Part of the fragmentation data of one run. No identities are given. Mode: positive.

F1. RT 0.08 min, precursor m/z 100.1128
53.0410 4
55.0572 100
83.0871 73
100.1129 56

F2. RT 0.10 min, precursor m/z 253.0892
59.0625 38
88.9369 2
114.9536 3
116.9682 66
134.9799 6
152.9868 2
195.0362 100
253.0897 12

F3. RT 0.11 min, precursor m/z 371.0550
59.0629 74
73.0321 5
88.9332 2
116.9628 7
116.9686 44
134.9764 9
146.8733 10
193.8783 3
195.0353 100
232.9850 26
250.9847 13
252.9539 6
268.2627 25
268.9463 19
311.0029 41
329.0016 7
329.0195 14
335.2633 4
354.2167 15
371.0511 86

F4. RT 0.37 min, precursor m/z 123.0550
50.0161 2
51.0227 4
52.0181 3
53.0382 16
78.0312 38
79.0397 3
80.0469 100
96.0400 7
105.0420 1
106.0235 6

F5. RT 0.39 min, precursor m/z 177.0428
54.9891 8
98.9742 45
115.0566 24
116.8872 78
116.8918 37
136.0719 26
159.0344 100
159.0492 14
159.0759 43
177.0400 15

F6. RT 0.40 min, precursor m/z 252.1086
57.0760 4
79.0560 5
99.0445 5
101.0632 11
105.1104 4
112.8951 7
119.0409 15
123.0425 21
135.9740 5
136.0621 100
139.9152 11
150.0640 8
151.9526 3
153.9477 3
167.1186 4
178.0461 5
179.1082 10
191.9757 24
191.9993 4
192.0394 2
193.9973 4
206.1240 6
217.1362 6
234.1389 17
235.1701 100
252.1067 49

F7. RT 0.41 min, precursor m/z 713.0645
112.8965 14
136.9380 33
138.9371 22
218.9414 17
220.9442 12
234.9183 46
236.9140 40
238.9117 14
292.8759 40
294.8709 29
308.8486 14
316.9198 34
318.9174 57
320.9158 22
332.8925 30
334.8927 49
336.8925 24
414.8907 13
416.8987 36
418.8931 15
434.8353 12
450.8108 12
512.8756 12
514.8686 46
516.8649 66
532.8141 34
612.8520 31
614.8450 100

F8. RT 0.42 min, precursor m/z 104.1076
56.0526 2
58.0680 66
59.0752 7
59.8986 1
60.0838 80
104.1094 100

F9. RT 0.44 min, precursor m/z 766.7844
112.8974 12
136.9409 18
218.9465 14
234.9151 33
276.9067 9
292.8760 93
294.9270 7
308.8446 26
316.9217 40
332.8922 10
332.9096 10
374.8423 14
390.8487 25
414.8902 12
472.8536 44
488.8275 52
504.7973 10
512.8585 6
528.8520 9
570.8320 66
571.1366 11
586.8035 79
594.8704 8
602.7748 10
610.8480 7
646.7215 8
668.8068 64
766.7877 100

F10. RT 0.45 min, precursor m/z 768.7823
136.9389 10
234.9197 13
292.8733 35
294.8738 50
294.9312 20
308.8434 13
310.8469 34
316.9254 21
332.8951 19
376.9287 16
392.8455 10
392.9054 90
430.9064 11
472.8519 10
474.8458 33
490.8200 25
570.8273 13
572.8355 35
572.8805 28
588.8086 28
588.8530 17
610.7668 23
670.7736 15
670.8078 32
670.8557 35
708.7446 14
708.7756 11
768.7798 100

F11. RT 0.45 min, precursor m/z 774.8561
136.9405 15
218.9424 30
234.9176 24
300.9464 22
308.8513 3
316.9207 82
332.8929 25
382.9484 6
396.8999 4
398.9230 28
414.8976 23
480.9226 28
496.8984 50
504.8073 2
512.8722 20
528.8666 3
578.7264 7
578.7624 4
578.9017 46
594.8796 58
610.8451 8
676.6981 4
676.8837 35
677.0470 5
692.8474 3
714.7549 4
714.7964 7
774.8577 100

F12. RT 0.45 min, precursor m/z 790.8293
136.9404 24
218.9436 21
234.9174 43
294.8712 2
300.9471 12
316.9216 89
332.8962 48
334.8877 2
398.9265 19
414.8995 49
430.8703 7
496.9019 64
496.9751 3
512.8727 69
528.8475 6
532.8644 3
594.7830 7
594.8752 93
605.5471 2
610.8533 71
610.9201 3
626.8079 4
626.8350 5
692.7685 5
692.8607 46
692.9951 3
730.7736 4
790.8261 100

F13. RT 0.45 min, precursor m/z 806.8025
136.9408 15
176.8744 2
218.9436 12
234.9158 56
316.9190 52
332.8937 100
333.9018 2
340.8726 2
414.8977 41
430.8707 20
430.9679 5
468.8160 2
512.8729 84
512.9180 2
528.7822 8
528.8480 44
532.7737 4
610.8499 100
626.8201 51
648.7075 2
686.7433 3
708.7389 2
708.8329 35
709.0368 6
710.7158 3
746.6798 2
746.7727 13
806.8108 74

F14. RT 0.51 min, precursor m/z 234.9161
136.9038 1
136.9394 100
177.1042 2
179.1029 3
217.0248 2
217.1558 1
218.1172 4
234.9178 14

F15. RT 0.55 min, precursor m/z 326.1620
57.0790 1
58.0630 1
59.0513 3
88.0761 6
105.0679 1
147.0786 2
159.0375 10
159.1107 1
160.0155 2
167.1315 1
175.1178 3
175.1327 4
225.0740 6
227.1793 3
240.1166 3
242.1003 1
242.1229 2
243.0904 11
273.1917 6
281.1689 3
291.1408 6
291.1992 4
296.1960 4
309.1433 2
309.1713 4
309.2232 8
309.2408 1
326.1642 100

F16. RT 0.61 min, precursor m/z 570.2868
116.9673 14
134.9780 2
152.9908 1
195.0356 100
371.2296 2
376.2446 1
376.2626 2
570.2855 91

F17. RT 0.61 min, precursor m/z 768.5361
302.1848 1
375.0604 2
376.2581 100
393.2849 76
394.2694 1
751.5091 16
768.5335 19

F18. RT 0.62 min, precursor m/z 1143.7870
376.2596 51
393.2861 100
751.5112 29
766.0798 1
768.5350 81
1143.7881 18

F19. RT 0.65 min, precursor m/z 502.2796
70.0661 1
88.0769 20
119.0859 10
135.0817 2
147.0715 1
218.1137 1
281.1399 1
373.1758 1
415.2099 18
485.3299 3
485.3612 2
500.6848 1
502.2783 100

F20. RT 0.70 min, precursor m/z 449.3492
59.0633 1
74.0983 15
105.0701 1
119.0511 1
121.0644 1
133.0663 1
134.0694 1
195.0369 5
292.2121 1
293.1870 1
298.1465 2
302.1819 1
309.1660 1
327.1690 1
371.1488 1
376.2592 21
386.3510 1
388.2063 1
389.1343 1
389.1560 1
389.2012 3
391.1790 1
413.2970 1
431.1480 1
431.3093 1
432.1743 5
432.3166 1
449.3477 100

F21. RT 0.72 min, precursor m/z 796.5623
376.2571 37
421.3156 100
796.5634 13

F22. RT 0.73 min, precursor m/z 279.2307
67.0559 10
79.0546 3
81.0718 10
93.0716 3
95.0868 10
98.9762 100
109.1030 3
116.9841 4
121.1016 3
131.0844 4
135.1172 4
137.1342 3
149.0235 31
158.9963 66
159.0325 48
171.0356 3
173.0521 5
173.1324 3
177.0069 6
177.0436 7
201.0455 51
205.0868 3
219.0163 6
219.0536 18
219.0879 9
243.2084 2
261.2271 5
279.2326 50

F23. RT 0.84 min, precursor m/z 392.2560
57.0724 14
98.9764 7
100.1145 8
113.0605 24
121.0990 6
149.0230 37
150.0278 17
167.0393 8
167.1063 4
195.0333 15
207.1122 27
224.1392 21
263.1197 8
271.9372 42
289.9484 4
293.2027 4
307.2187 4
308.1957 100
314.9251 4
331.9525 5
351.1346 14
351.1730 3
357.2303 15
357.3064 3
374.2101 3
374.2411 84
375.1966 4
375.2292 7

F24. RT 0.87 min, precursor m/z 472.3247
87.0429 3
100.1114 4
103.0366 4
121.0623 3
135.0794 5
195.0350 10
197.1148 8
265.1414 4
283.1470 5
291.2319 4
293.1960 5
294.2815 3
300.7828 3
305.2490 3
323.2591 4
329.1616 26
334.1673 3
341.2653 10
352.1857 3
391.2094 4
412.1389 3
419.3409 3
423.2432 7
437.3391 3
455.2640 2
455.2905 10
455.3119 6
472.3243 100

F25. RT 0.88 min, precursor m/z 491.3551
59.0620 2
100.1126 3
116.9671 15
134.9777 2
152.9870 2
184.0718 2
195.0355 100
293.1762 3
308.1967 6
311.1895 3
371.1436 1
371.2200 3
374.2400 7
392.2520 19
431.2448 1
491.3612 26

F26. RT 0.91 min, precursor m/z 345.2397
59.0660 1
67.0564 3
77.0402 3
105.0326 4
117.0701 1
128.0618 2
138.9662 2
153.0738 2
154.0760 4
165.0755 2
181.0145 8
195.0321 3
199.0199 5
208.0875 4
225.0003 9
225.0137 4
225.0934 14
234.0400 2
243.0135 2
262.9774 10
285.1353 3
286.2028 2
327.0759 3
327.2307 15
328.0797 59
328.2044 2
328.2204 3
345.2399 100

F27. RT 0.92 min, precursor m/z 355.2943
59.0627 100
100.1148 2
161.0970 3
163.0751 3
179.1034 1
190.9037 1
234.9304 1
239.1240 2
250.0860 1
254.1054 4
266.9947 1
272.1218 4
293.0710 1
295.1295 2
295.1780 1
301.2184 1
319.1884 1
319.2137 2
319.2309 4
319.2387 1
320.2269 3
337.2292 3
337.2497 5
337.2941 3
338.2388 3
355.2910 47

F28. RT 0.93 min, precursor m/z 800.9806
86.0958 3
120.0768 2
166.0862 3
200.1058 3
279.1700 30
339.2627 6
356.2839 4
467.3196 10
509.2934 5
538.2637 2
538.3232 3
580.4046 13
580.4217 3
600.5583 7
609.3326 4
627.2880 6
639.3748 3
653.3902 20
698.3592 4
703.3454 10
709.9274 43
710.4369 4
726.3460 3
750.4808 5
783.4914 4
792.4645 100
792.9578 4
800.9836 16

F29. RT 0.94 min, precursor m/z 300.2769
55.0567 1
57.0729 2
58.0677 30
59.0697 1
81.0708 1
123.1166 1
134.0712 1
140.1432 24
153.0870 1
177.1103 1
179.0984 1
180.9828 1
205.1247 1
209.1503 11
235.1662 12
240.1337 1
258.1414 2
259.0623 2
259.1586 1
261.1801 2
263.7336 7
265.2180 1
275.1985 5
282.2507 1
283.1728 3
283.2291 1
291.7614 1
300.2791 100

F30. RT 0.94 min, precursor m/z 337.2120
59.0642 11
95.0870 1
98.9775 8
112.9923 2
116.9717 7
125.0546 1
172.0786 1
174.9212 8
198.9551 3
216.9505 3
216.9994 5
255.1082 2
256.9690 10
277.0258 10
277.0478 5
279.0912 34
319.1924 49
319.2175 9
337.2117 100

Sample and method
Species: Homo sapiens
Material: cultured liver cells
Strain: HepG2
Method: positive mode QTOF
Title: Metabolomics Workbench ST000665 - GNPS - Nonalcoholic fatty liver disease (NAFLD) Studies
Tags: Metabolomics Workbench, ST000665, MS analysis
